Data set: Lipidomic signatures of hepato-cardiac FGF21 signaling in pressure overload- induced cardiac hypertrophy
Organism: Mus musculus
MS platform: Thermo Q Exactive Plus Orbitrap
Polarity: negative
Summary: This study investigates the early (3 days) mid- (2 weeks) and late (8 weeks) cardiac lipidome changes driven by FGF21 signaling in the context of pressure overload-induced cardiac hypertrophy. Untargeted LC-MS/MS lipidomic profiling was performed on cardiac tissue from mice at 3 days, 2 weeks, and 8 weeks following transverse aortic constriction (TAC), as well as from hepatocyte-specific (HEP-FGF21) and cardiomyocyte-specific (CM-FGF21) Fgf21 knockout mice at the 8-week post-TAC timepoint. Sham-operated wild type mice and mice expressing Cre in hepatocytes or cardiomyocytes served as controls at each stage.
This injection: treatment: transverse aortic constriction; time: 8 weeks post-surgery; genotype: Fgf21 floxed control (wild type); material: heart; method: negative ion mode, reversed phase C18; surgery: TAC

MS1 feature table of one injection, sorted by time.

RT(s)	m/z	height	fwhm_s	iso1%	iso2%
6	202.857	1.3e5	4	-	-
9	210.848	7.3e4	5	-	-
10	155.886	2.2e5	2	-	-
11	216.853	2.5e5	13	-	-
11	176.858	6.3e4	5	-	-
12	330.857	2.6e5	23	-	-
12	158.885	2.4e5	10	-	-
13	186.887	2.5e5	2	-	-
13	158.081	2.4e5	10	-	-
13	218.877	1.1e5	4	-	-
13	176.858	6.1e4	14	-	-
14	161.893	3.6e5	12	-	-
14	155.886	2.4e5	4	-	-
15	210.848	8.0e4	5	-	-
19	158.885	2.4e5	11	-	-
21	155.886	2.2e5	10	-	-
24	158.081	2.4e5	3	-	-
24	161.893	3.3e5	5	-	-
24	159.884	3.0e5	7	-	-
25	218.877	1.3e5	9	-	-
27	184.889	3.7e5	4	-	-
27	186.887	2.5e5	15	-	-
28	198.903	3.0e5	13	-	-
30	158.885	2.5e5	4	-	-
31	184.858	3.9e5	12	-	-
31	178.855	3.9e5	7	-	-
31	212.845	3.8e5	11	-	-
31	181.856	3.6e5	8	-	-
31	152.885	3.2e5	9	-	-
31	218.824	2.5e5	8	-	-
31	210.845	2.3e5	11	-	-
31	151.888	1.1e5	7	-	-
33	180.972	3.5e5	7	-	-
33	859.588	1.5e5	13	56	-
33	238.932	1.1e5	7	-	-
33	208.984	1.0e5	6	-	-
33	243.077	1.0e5	17	-	-
33	339.009	5.8e4	19	-	-
35	192.928	1.0e5	11	-	-
37	218.877	2.1e5	20	-	-
37	171.065	2.1e5	8	-	-
37	187.097	1.8e5	8	-	-
37	226.965	1.7e5	8	-	-
37	346.056	1.7e5	15	-	-
37	173.081	1.3e5	10	-	-
39	155.886	4.0e5	34	-	-
39	159.974	3.8e5	13	-	-
39	216.879	3.1e5	38	-	-
39	206.942	2.5e5	13	-	-
39	160.934	2.2e5	8	-	-
39	224.880	2.2e5	12	-	-
39	156.980	1.9e5	12	-	-
39	176.886	1.6e5	11	-	-
39	356.915	1.6e5	8	-	-
39	172.889	1.0e5	12	-	-
39	291.008	8.5e4	12	-	-
39	173.029	8.3e4	10	-	-
39	177.888	8.3e4	14	-	-
39	263.917	8.3e4	10	-	-
39	233.930	7.1e4	13	-	-
39	661.032	6.6e4	14	-	-
39	159.938	6.6e4	8	-	-
41	220.877	3.8e5	24	-	-
41	226.121	3.7e5	4	-	-
41	158.081	3.6e5	34	-	-
41	182.118	3.1e5	4	-	-
41	157.884	2.5e5	36	-	-
41	227.128	2.4e5	10	-	-
41	221.878	2.2e5	37	-	-
41	184.863	1.8e5	16	-	-
41	306.940	1.8e5	9	-	-
41	324.898	1.3e5	7	-	-
41	314.869	1.3e5	5	-	-
41	297.878	1.1e5	7	-	-
41	176.858	1.1e5	8	-	-
41	230.931	8.5e4	7	-	-
41	175.968	8.3e4	11	-	-
41	174.887	8.2e4	14	-	-
41	180.889	8.2e4	11	-	-
41	176.929	7.3e4	9	-	-
42	333.856	3.9e5	22	-	-
42	216.853	3.4e5	18	-	-
42	192.958	2.4e5	9	-	-
42	341.888	9.0e4	15	-	-
42	193.086	7.3e4	7	-	-
42	298.867	7.2e4	37	-	-
42	177.907	6.7e4	34	-	-
42	256.906	6.3e4	19	-	-
42	203.877	6.1e4	14	-	-
43	198.863	3.9e5	36	-	-
43	248.826	3.8e5	34	-	-
43	334.855	3.6e5	22	-	-
43	330.857	2.8e5	38	-	-
43	335.857	2.6e5	34	-	-
43	209.948	1.5e5	15	-	-
43	304.866	1.3e5	22	-	-
43	223.133	7.1e4	8	-	-
43	173.117	6.5e4	4	-	-
44	332.856	2.2e5	19	-	-
44	197.856	1.1e5	23	-	-
44	311.223	8.7e4	5	-	-
44	561.058	8.1e4	3	-	-
44	425.092	8.1e4	4	-	-
44	159.981	6.7e4	7	-	-
45	387.287	1.6e5	4	-	-
45	468.056	1.5e5	3	-	-
45	267.197	1.4e5	5	-	-
45	237.113	1.0e5	3	-	-
46	302.865	9.9e4	14	-	-
46	436.307	7.9e4	2	-	-
46	297.146	6.5e4	11	-	-
46	224.998	5.9e4	7	-	-
46	230.988	5.8e4	17	-	-
47	338.858	2.5e5	34	-	-
47	243.196	2.4e5	3	-	-
47	176.858	1.4e5	6	-	-
47	666.061	9.7e4	3	49	-
48	190.858	1.2e5	14	-	-
48	194.081	1.0e5	3	-	-
48	197.851	8.5e4	25	-	-
48	279.164	8.0e4	12	-	-
48	309.175	7.6e4	3	-	-
48	225.185	7.1e4	4	-	-
48	313.239	5.7e4	9	-	-
49	207.878	1.2e5	21	-	-
49	555.273	7.4e4	2	-	-
49	180.858	3.6e5	23	-	-
49	311.164	1.9e5	6	18	43
49	394.297	1.7e5	2	-	-
49	247.824	1.3e5	19	-	-
49	219.875	8.2e4	10	-	-
50	269.212	2.2e5	4	16	-
50	586.316	2.1e5	4	34	-
50	171.884	1.3e5	26	-	-
50	205.877	8.6e4	24	-	-
50	458.313	7.4e4	2	-	-
50	195.854	6.7e4	13	-	-
50	349.817	6.2e4	23	-	-
50	353.201	6.1e4	9	-	-
51	251.202	1.6e5	4	-	-
51	218.877	1.5e5	3	-	-
51	447.162	1.1e5	3	-	-
51	301.866	8.4e4	34	-	-
51	239.165	6.6e4	3	-	-
52	484.328	3.2e5	4	26	-
52	192.855	7.3e4	16	-	-
52	498.263	7.0e4	4	-	-
53	562.315	1.5e5	6	-	-
54	388.344	2.5e5	4	-	-
54	293.180	1.4e5	4	-	-
55	552.310	2.5e5	5	-	-
55	233.154	1.7e5	7	-	-
55	610.194	1.5e5	5	-	-
55	726.310	1.4e5	3	-	-
55	1075.601	1.4e5	3	-	-
55	761.261	8.9e4	3	-	-
55	576.243	8.5e4	3	-	-
56	611.191	1.6e5	7	-	-
56	227.201	1.2e5	4	-	-
56	512.299	8.2e4	3	-	-
57	859.588	1.7e5	10	75	24
57	640.326	1.1e5	3	-	-
57	673.208	6.8e4	3	-	-
57	528.310	6.1e4	5	-	-
57	624.204	5.8e4	3	-	-
58	271.228	3.9e5	5	17	-
58	460.328	9.9e4	4	-	-
58	538.315	3.6e5	6	24	-
59	504.310	2.7e5	7	25	-
59	678.309	1.3e5	7	55	-
59	253.217	9.1e4	5	-	-
59	1083.664	6.0e4	5	-	-
60	158.892	3.1e5	16	-	-
60	713.260	8.9e4	7	31	-
61	422.328	3.3e5	4	23	-
61	340.204	1.8e5	7	-	-
61	267.197	1.1e5	3	-	-
62	297.244	3.6e5	5	18	-
62	514.320	2.5e5	7	28	-
62	526.294	2.2e5	4	-	-
62	486.344	1.8e5	4	-	-
62	712.262	8.8e4	7	-	-
62	567.339	8.5e4	6	-	-
62	528.273	7.7e4	3	-	-
62	156.897	7.0e4	16	-	-
63	488.305	2.8e5	5	23	-
63	468.333	1.2e5	4	-	-
63	526.315	2.6e5	5	23	-
63	218.877	1.1e5	12	-	-
63	176.858	7.6e4	8	-	-
64	536.300	2.5e5	4	26	-
64	323.260	7.4e4	3	-	-
65	217.878	2.5e5	31	-	-
65	250.145	1.3e5	3	-	-
65	219.875	6.8e4	13	-	-
66	164.894	3.5e5	11	-	-
66	198.903	2.0e5	17	-	-
67	161.893	3.1e5	16	-	-
67	416.375	2.4e5	3	-	-
68	249.149	9.8e4	3	-	-
